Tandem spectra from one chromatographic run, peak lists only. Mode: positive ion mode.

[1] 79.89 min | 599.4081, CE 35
581.433;47.0
563.392;8.5
543.551;7.8
525.337;7.1
507.539;41.1
506.861;6.1
427.347;16.0
419.464;14.8
391.367;32.4
373.267;6.7
365.312;6.9
299.300;13.5
287.300;5.8
247.180;7.7
221.072;100.0
211.218;5.5
209.044;6.9
203.168;12.3

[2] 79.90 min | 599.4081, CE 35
582.565;19.1
581.490;50.6
563.511;9.4
525.382;7.9
508.416;11.1
507.396;44.9
441.361;6.5
427.451;13.7
419.403;12.2
392.367;6.3
391.279;35.7
365.290;7.7
299.252;12.7
247.121;9.0
222.216;10.0
221.105;100.0
209.201;6.4
203.225;12.4

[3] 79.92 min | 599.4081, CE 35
581.521;63.4
563.519;9.5
525.415;7.0
507.510;50.4
453.469;7.7
441.487;8.8
427.458;20.8
419.383;18.2
391.442;36.4
373.400;7.9
365.370;9.6
327.386;7.8
299.227;15.8
247.245;10.1
221.176;100.0
211.194;8.3
207.128;6.9
203.212;16.2

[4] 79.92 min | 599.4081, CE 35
582.488;17.3
581.477;47.5
563.530;9.1
508.386;13.2
507.382;40.2
441.428;6.5
427.381;19.6
419.360;15.4
392.452;9.9
391.299;36.5
373.331;7.7
365.363;10.0
299.300;11.9
247.242;10.1
222.143;8.2
221.110;100.0
207.162;8.1
203.051;11.7

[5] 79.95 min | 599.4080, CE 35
581.468;51.1
563.449;8.7
543.538;5.7
525.455;6.2
507.516;44.7
427.352;23.9
419.342;15.0
391.302;41.1
373.367;7.6
365.389;11.0
327.339;5.6
299.219;16.3
287.300;6.1
247.247;12.5
235.063;5.5
221.125;100.0
211.205;8.7
203.223;11.9

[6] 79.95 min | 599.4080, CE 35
582.591;22.0
581.489;50.4
563.565;11.9
508.462;15.2
507.376;54.6
441.335;8.1
427.407;15.3
419.316;16.9
392.428;11.3
391.304;40.7
365.189;10.7
311.172;7.1
299.305;9.4
247.174;12.0
222.200;14.3
221.071;100.0
209.116;7.3
203.146;9.9

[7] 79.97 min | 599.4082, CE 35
581.442;53.0
563.491;6.5
525.399;6.7
507.362;49.2
453.455;6.1
427.502;23.2
419.388;18.7
391.273;38.1
373.401;6.6
365.387;8.9
299.355;15.7
287.357;6.1
247.230;12.4
221.089;100.0
211.167;7.7
207.009;5.5
203.185;15.4
181.084;5.7

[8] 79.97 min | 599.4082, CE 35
582.556;17.1
581.476;44.1
563.503;10.2
508.405;11.7
507.365;39.2
453.472;6.6
441.381;6.9
428.435;7.2
427.330;16.2
419.341;19.8
392.324;9.6
391.292;43.7
365.337;9.3
299.264;9.5
222.201;11.2
221.111;100.0
207.163;11.9
203.155;10.3

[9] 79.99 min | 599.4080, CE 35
581.543;45.1
563.510;9.3
543.453;7.5
507.403;48.4
453.424;9.8
441.446;6.9
427.424;23.0
419.387;13.0
391.367;45.8
373.302;7.7
365.397;7.5
299.246;17.0
287.200;7.5
247.138;10.6
235.244;6.9
221.158;100.0
207.145;6.9
203.147;12.4

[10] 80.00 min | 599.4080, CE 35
582.614;15.8
581.535;43.3
563.696;6.8
543.376;6.9
508.485;10.4
507.410;41.9
427.335;18.2
419.408;15.9
392.417;9.3
391.347;30.5
373.310;8.4
365.384;9.2
299.243;12.6
247.229;10.6
222.102;11.6
221.077;100.0
207.181;9.2
203.126;13.8

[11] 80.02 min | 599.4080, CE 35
581.487;47.9
563.562;6.2
525.301;5.5
507.398;37.6
453.392;6.1
427.439;19.8
419.305;15.1
391.399;38.6
373.339;6.5
365.303;7.1
299.235;14.1
247.234;7.7
221.126;100.0
211.183;6.6
209.146;6.7
207.167;6.1
203.146;13.6
181.071;5.4

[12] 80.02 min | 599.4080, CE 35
582.463;13.9
581.467;50.1
508.472;9.6
507.403;44.2
441.454;6.2
427.336;16.3
419.316;14.1
401.425;6.2
392.344;6.5
391.284;33.0
373.335;6.9
365.324;7.4
299.244;11.5
287.253;5.7
247.165;10.7
222.160;10.6
221.090;100.0
203.038;11.4

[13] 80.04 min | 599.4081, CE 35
581.449;46.0
563.356;10.8
525.404;8.8
507.602;32.6
506.982;12.0
427.351;18.4
419.479;12.9
391.302;45.4
373.361;9.8
365.239;7.6
299.217;12.5
287.267;6.4
247.158;9.1
221.091;100.0
211.149;6.5
209.165;6.2
207.174;6.5
203.205;13.7

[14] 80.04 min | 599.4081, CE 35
582.465;19.4
581.516;46.5
563.602;7.4
543.418;6.1
508.547;11.8
507.340;34.3
441.265;6.4
427.409;14.0
419.357;18.4
392.355;8.4
391.343;36.3
373.405;6.5
365.406;8.6
299.217;14.4
247.264;10.2
222.228;7.9
221.111;100.0
203.183;11.2

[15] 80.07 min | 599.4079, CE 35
581.629;56.1
563.500;8.1
543.446;6.4
525.319;6.2
507.425;46.7
441.426;7.8
427.440;24.5
419.389;14.0
391.432;37.4
383.249;7.1
373.314;9.0
365.276;12.8
299.272;19.6
281.107;6.3
247.231;11.7
221.180;100.0
207.238;8.1
203.104;14.0

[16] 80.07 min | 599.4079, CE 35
582.536;16.8
581.493;47.7
563.467;11.6
543.432;7.0
508.528;9.0
507.410;54.5
428.414;6.4
427.355;21.3
419.345;16.1
392.427;8.6
391.367;36.5
373.335;7.1
299.290;18.2
247.175;10.7
222.158;10.4
221.098;100.0
209.175;8.5
203.209;12.9

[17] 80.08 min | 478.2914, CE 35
460.241;100.0
417.193;4.6
337.365;87.3

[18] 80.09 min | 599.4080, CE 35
581.495;56.8
563.445;12.2
543.554;7.4
507.400;44.5
453.441;5.1
427.452;24.9
419.512;11.7
391.245;47.5
373.248;8.5
365.375;7.6
347.363;5.4
327.281;6.4
299.283;15.8
287.246;7.2
247.213;9.8
221.052;100.0
203.067;16.5
181.174;7.5

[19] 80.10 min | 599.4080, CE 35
582.592;18.1
581.502;51.1
563.464;8.4
525.366;8.2
508.505;12.1
507.354;41.1
427.349;12.1
419.388;16.9
392.381;6.9
391.315;37.8
373.440;8.7
299.227;14.0
287.205;7.7
247.092;9.9
222.225;11.4
221.112;100.0
211.171;7.8
203.189;13.2

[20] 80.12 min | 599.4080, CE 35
581.550;47.9
563.415;10.2
525.488;7.0
507.375;45.2
441.320;6.0
427.396;17.9
419.418;14.7
391.261;37.5
365.343;10.6
311.238;5.4
301.254;5.2
299.269;13.5
281.232;5.1
247.084;10.4
221.057;100.0
209.157;5.1
207.109;4.7
203.161;10.1

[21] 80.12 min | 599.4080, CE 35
582.530;18.8
581.509;46.5
563.536;8.9
508.466;12.2
507.361;44.9
441.452;8.8
428.414;8.3
427.407;13.6
419.426;15.6
392.459;11.7
391.316;34.7
365.289;8.9
299.294;16.1
287.300;9.1
247.254;7.5
222.084;9.6
221.103;100.0
203.244;11.2

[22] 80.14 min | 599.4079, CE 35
581.462;50.5
563.401;9.6
543.459;5.9
507.384;49.0
441.401;7.2
427.434;22.0
419.322;12.2
391.263;40.4
373.170;6.1
365.362;9.4
301.288;6.1
299.206;15.5
287.296;5.6
247.143;9.5
221.171;100.0
211.125;6.6
209.180;6.6
203.187;7.9

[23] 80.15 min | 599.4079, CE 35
582.495;16.7
581.449;53.3
564.389;6.6
563.481;8.9
508.450;13.6
507.385;53.9
427.456;14.6
420.365;6.8
419.329;16.4
392.399;11.2
391.274;35.7
365.299;8.4
299.206;13.8
247.282;8.9
222.174;11.6
221.166;100.0
209.002;7.9
203.183;11.3

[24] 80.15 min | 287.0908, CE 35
203.007;100.0
202.004;6.0
201.005;3.3

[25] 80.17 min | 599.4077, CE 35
581.520;45.7
563.501;10.1
525.391;5.8
507.542;38.9
453.458;6.0
441.445;8.2
427.462;22.9
419.368;9.0
390.870;5.6
373.408;8.9
365.298;8.9
299.197;12.1
281.287;5.2
247.242;6.4
221.106;100.0
211.172;7.7
207.052;7.0
203.158;12.2

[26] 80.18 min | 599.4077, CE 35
582.489;23.6
581.505;53.3
563.460;11.1
543.483;7.5
508.425;14.9
507.384;54.3
441.372;5.8
427.362;15.9
419.320;19.1
392.439;8.7
391.296;38.5
365.342;8.7
299.326;15.1
247.210;9.2
222.226;11.9
221.101;100.0
211.178;7.7
203.208;12.1

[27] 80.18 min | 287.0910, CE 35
203.016;100.0
202.111;6.4
201.002;3.4

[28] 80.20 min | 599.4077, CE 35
581.490;63.3
580.834;12.8
563.437;10.8
543.306;6.0
507.396;71.6
441.404;6.1
427.371;18.4
419.419;20.0
391.315;36.4
373.313;6.7
365.384;9.7
299.183;15.4
287.243;6.2
247.202;8.8
221.157;100.0
209.114;9.7
207.211;6.1
203.188;14.1

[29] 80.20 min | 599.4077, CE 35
582.430;28.6
581.509;66.0
563.527;14.6
525.429;7.7
508.454;20.3
507.389;64.0
453.289;7.8
441.432;8.4
427.398;16.1
419.218;19.8
392.312;8.8
391.306;40.8
373.358;9.1
299.270;16.6
222.108;11.9
221.109;100.0
211.126;8.3
203.142;15.6

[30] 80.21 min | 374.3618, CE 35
356.412;100.0
338.418;8.4
312.316;5.1
121.986;9.8
118.057;4.8

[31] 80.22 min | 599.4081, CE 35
581.392;66.1
563.480;12.5
507.482;63.7
506.711;9.4
441.424;8.0
427.391;21.6
419.334;15.4
391.339;32.2
373.339;6.1
365.322;8.6
299.229;14.7
287.334;6.7
247.219;10.3
221.095;100.0
209.127;7.4
203.084;11.6
183.127;6.4
181.231;6.7

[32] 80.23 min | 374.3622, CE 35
356.429;100.0
294.331;4.0
122.056;10.6
118.101;3.2

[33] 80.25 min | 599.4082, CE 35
581.458;88.2
563.473;18.2
507.478;100.0
505.398;7.8
427.410;25.4
419.346;22.4
391.315;42.4
373.290;12.8
365.330;12.7
299.236;17.5
281.168;12.5
261.249;7.7
247.240;12.1
221.140;98.7
211.150;9.2
209.114;14.2
206.974;8.7
203.181;18.9

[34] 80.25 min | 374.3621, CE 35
356.427;51.6
326.355;100.0
122.025;4.2

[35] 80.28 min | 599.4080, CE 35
581.496;64.5
580.598;7.6
563.623;10.8
525.460;7.9
507.362;82.7
441.440;6.2
427.378;18.1
419.408;11.7
401.473;7.3
391.373;41.8
299.298;15.2
287.207;5.6
281.324;7.6
247.073;7.3
221.084;100.0
209.250;7.7
207.088;6.0
203.198;12.2

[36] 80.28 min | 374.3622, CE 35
356.374;46.6
326.365;100.0
312.386;3.3
121.986;5.8

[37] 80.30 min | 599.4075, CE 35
581.520;78.9
580.875;19.4
563.539;19.9
507.433;100.0
427.292;20.5
419.378;16.9
391.292;40.6
373.283;10.4
365.298;14.7
347.345;7.9
299.178;12.1
287.118;7.8
281.344;9.8
247.222;12.1
237.173;9.1
223.251;8.3
221.098;98.3
203.179;14.3

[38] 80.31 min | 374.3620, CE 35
326.365;100.0
122.009;6.2

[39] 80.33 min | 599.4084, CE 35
581.484;84.9
563.567;13.2
545.392;8.5
507.608;76.3
507.000;27.0
441.535;9.1
427.415;15.7
419.424;17.8
401.365;7.7
391.354;38.9
377.343;8.6
365.286;7.3
299.188;11.1
247.192;13.2
233.120;10.2
221.126;100.0
209.182;11.8
203.186;11.7

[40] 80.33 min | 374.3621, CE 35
356.420;100.0
338.342;9.9
121.953;11.3
118.034;5.6

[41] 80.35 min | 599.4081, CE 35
581.466;88.2
563.484;13.9
507.388;100.0
441.405;9.7
427.403;16.1
419.373;8.6
413.380;7.6
391.348;32.3
377.430;9.6
365.370;10.7
299.245;15.6
287.270;8.0
247.189;13.0
233.114;9.1
221.171;74.9
209.066;8.2
207.167;8.6
203.167;7.5

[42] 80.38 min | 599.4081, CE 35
581.497;59.1
580.896;23.8
563.407;12.5
507.486;100.0
431.434;7.3
427.413;18.5
419.252;18.8
391.373;21.3
387.299;11.2
365.398;7.6
299.294;11.1
287.311;10.3
247.132;9.1
223.076;9.6
221.058;70.8
211.233;7.1
209.238;7.5
203.114;10.7

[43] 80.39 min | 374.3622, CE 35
357.370;3.2
356.408;100.0
338.386;10.8
312.326;9.6
224.201;3.8
121.969;9.3

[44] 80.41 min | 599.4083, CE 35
581.533;50.2
580.932;30.9
563.556;15.4
507.383;100.0
493.451;8.1
431.414;7.1
427.462;13.1
419.465;9.1
413.396;7.2
391.443;19.2
387.443;8.7
365.367;7.3
299.298;15.3
281.330;6.7
223.032;6.6
221.209;66.6
207.211;6.9
203.185;10.0

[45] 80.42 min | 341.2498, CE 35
323.235;100.0
149.066;3.2
135.087;3.9
121.001;3.5

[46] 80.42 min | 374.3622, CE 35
356.397;100.0
312.332;10.1
122.079;10.0

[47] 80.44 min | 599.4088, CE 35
581.454;80.4
580.541;21.7
563.616;13.0
553.252;16.2
507.528;100.0
506.924;18.4
441.420;11.2
427.338;14.6
413.396;9.7
391.343;23.0
387.303;12.4
301.159;9.9
299.157;16.7
247.219;11.2
221.090;76.4
209.154;11.1
207.222;10.8
203.134;10.3

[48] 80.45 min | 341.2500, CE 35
323.248;100.0
247.217;4.4
135.067;4.1

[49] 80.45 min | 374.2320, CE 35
356.414;56.4
355.302;7.7
326.391;100.0
121.992;7.3

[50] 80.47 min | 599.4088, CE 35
581.588;69.3
580.821;16.2
563.584;14.9
553.376;17.7
507.502;100.0
427.394;11.1
391.304;24.9
387.372;9.3
373.299;9.6
365.353;12.5
339.381;10.3
299.283;13.6
273.320;10.9
247.248;10.3
233.181;9.7
221.159;71.8
209.155;10.1
203.193;11.5

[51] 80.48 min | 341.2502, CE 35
323.333;100.0
247.270;4.2
135.120;4.0
121.027;3.8

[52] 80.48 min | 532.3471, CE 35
515.538;31.9
513.502;48.1
512.401;9.5
503.406;18.9
498.597;8.4
497.360;90.2
496.659;24.1
486.370;12.3
473.782;15.9
470.543;12.8
462.724;10.7
459.071;11.6
386.388;8.3
353.196;100.0
335.175;17.6
261.158;18.5
247.281;9.3
177.105;12.1

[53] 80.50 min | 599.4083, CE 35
581.616;46.9
580.897;23.7
563.591;10.8
553.506;18.1
507.358;100.0
441.387;10.1
427.330;10.1
391.416;17.5
387.367;8.2
339.373;6.8
299.296;10.7
287.277;9.1
259.257;6.3
247.153;12.6
223.158;6.3
221.160;60.5
211.120;7.0
207.179;7.8

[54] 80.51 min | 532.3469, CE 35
515.339;13.5
514.570;65.9
513.190;9.1
504.552;9.0
497.376;100.0
491.018;10.8
487.237;8.5
486.310;5.6
479.091;6.3
473.815;11.6
458.458;8.8
353.279;79.4
335.319;11.8
317.197;7.1
312.132;5.6
307.912;7.9
261.199;14.7
243.087;5.5

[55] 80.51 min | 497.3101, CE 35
479.496;35.9
478.861;8.8
461.361;30.7
443.330;38.8
387.353;6.6
377.376;7.6
369.316;20.6
351.413;18.8
335.388;100.0
333.261;9.8
323.305;6.3
317.284;8.9
303.218;7.0
261.294;23.9
259.176;6.4
243.181;7.7
173.194;7.6
159.104;7.7

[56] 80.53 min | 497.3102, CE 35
479.271;51.9
461.382;26.9
443.407;34.8
405.349;6.3
387.413;8.6
369.372;19.6
363.408;6.1
351.320;14.9
341.402;9.3
335.354;100.0
333.269;7.9
317.294;7.9
303.282;10.5
261.229;17.7
259.217;6.8
243.187;13.1
187.114;6.3
173.137;8.1

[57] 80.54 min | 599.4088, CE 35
581.492;63.2
580.705;15.6
563.407;14.2
553.331;44.1
545.478;7.6
525.515;7.0
507.399;100.0
441.463;9.0
427.216;11.9
419.419;7.7
391.405;22.4
347.399;7.3
299.307;11.9
287.155;8.9
221.138;79.3
209.075;10.0
207.183;6.9
203.198;9.6

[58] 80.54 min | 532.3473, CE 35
514.899;31.0
514.132;31.2
497.345;100.0
487.875;7.6
486.437;3.8
485.564;4.4
478.903;5.2
463.467;3.1
461.487;5.5
453.995;3.3
400.137;3.3
353.344;59.0
348.085;5.3
335.342;5.4
320.715;3.5
261.232;11.3
254.268;3.3
243.216;3.7

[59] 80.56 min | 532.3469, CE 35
514.904;34.9
514.077;27.1
497.413;100.0
491.365;3.8
470.977;3.2
451.068;5.9
447.361;4.7
443.190;7.6
416.239;4.2
391.279;3.0
353.264;97.1
335.336;12.6
261.237;11.1

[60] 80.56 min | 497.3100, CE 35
479.297;41.1
461.399;20.3
443.432;28.2
377.271;6.7
369.394;19.9
351.276;18.0
335.371;100.0
333.192;9.4
327.377;8.5
315.338;8.1
303.303;8.7
261.301;20.3
259.146;6.9
243.300;8.1
201.207;6.6
185.148;6.4
173.168;7.7
147.032;6.5

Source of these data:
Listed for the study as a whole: Petroselinum crispum, blank sample
Instrument: LTQ-FT (Thermo Fisher Scientific)
Sample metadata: tissue: shoot; treatment: cultivation shelf grown; cultivar: Paramount
Project: LC-MS analysis of parsley
Accession: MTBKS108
